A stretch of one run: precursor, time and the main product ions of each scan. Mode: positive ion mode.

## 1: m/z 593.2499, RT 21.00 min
      M/Z  Relative
  323.680         3
  531.249         3
  533.246         8
  559.269         3
  591.255       100
  591.438         5
  591.520         3

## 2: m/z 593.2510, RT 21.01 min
      M/Z  Relative
  533.244         7
  534.256         5
  591.249       100

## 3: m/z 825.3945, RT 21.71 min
      M/Z  Relative
  349.178        89
  593.280       100

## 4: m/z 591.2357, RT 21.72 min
      M/Z  Relative
  531.254        32
  533.242       100
  534.245        23
  534.302        19

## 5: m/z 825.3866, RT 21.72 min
      M/Z  Relative
  825.420       100

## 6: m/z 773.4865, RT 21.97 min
      M/Z  Relative
  121.097         8
  147.123         6
  159.111         6
  163.169         6
  173.152         7
  184.071         6
  241.192        10
  259.204        26
  331.221         5
  333.238        14
  334.258         5
  335.256        24
  338.232         6
  398.338         5
  421.268         6
  513.374         7
  557.464         5
  593.439         5
  594.428         7
  611.464       100
  612.457        41
  613.467         7
  627.458         6
  693.578         6
  737.509         6
  756.540         7

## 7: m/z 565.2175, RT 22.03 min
      M/Z  Relative
  225.013        84
  302.211        77
  521.278       100

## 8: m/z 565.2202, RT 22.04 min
      M/Z  Relative
  169.079        52
  267.241        50
  388.366        69
  503.347        65
  521.236       100

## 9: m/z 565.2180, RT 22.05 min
      M/Z  Relative
  111.055        52
  253.160        66
  254.140        66
  387.312        78
  433.301        72
  503.240       100
  503.439        60
  521.248        60
  522.248        56

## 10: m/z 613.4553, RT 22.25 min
      M/Z  Relative
   69.083        23
  109.100        40
  123.118        32
  147.117        26
  149.132        41
  176.136        23
  234.207        23
  241.179        26
  259.202        31
  261.217       100
  262.202        32
  263.236        29
  301.245        28
  321.254        25
  333.249        28
  335.267        37
  336.269        52
  347.254        23
  355.293        27
  409.305        28
  525.232        24
  595.463        56
  596.479        66

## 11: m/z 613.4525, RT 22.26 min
      M/Z  Relative
   81.068        36
   95.088        31
  109.101        24
  123.114        53
  135.119        30
  147.110        32
  149.128        52
  175.148        28
  235.221        24
  259.208        54
  261.222        34
  262.249        28
  331.227        24
  333.241        61
  335.259       100
  336.279        66
  337.270        42
  400.253        25
  497.328        26
  521.441        24
  595.471        80
  596.465        80

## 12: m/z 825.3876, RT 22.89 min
      M/Z  Relative
  825.422       100

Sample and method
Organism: Eremophila physocalyx
Mass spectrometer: micrOTOF-Q II
Study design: Leaf extracts of 291 species and subspecies of the plant tribe Myoporeae, mainly Eremophila, were profiled by untargeted LC-MS/MS to build a molecular network of chemical diversity. Samples are grouped by phylogenetic clade, leaf traits, pollination, distribution and traditional use. Pooled QC samples are included.
Material: leaf extract
Phylogenetic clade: h10
Setting: eremean
Title: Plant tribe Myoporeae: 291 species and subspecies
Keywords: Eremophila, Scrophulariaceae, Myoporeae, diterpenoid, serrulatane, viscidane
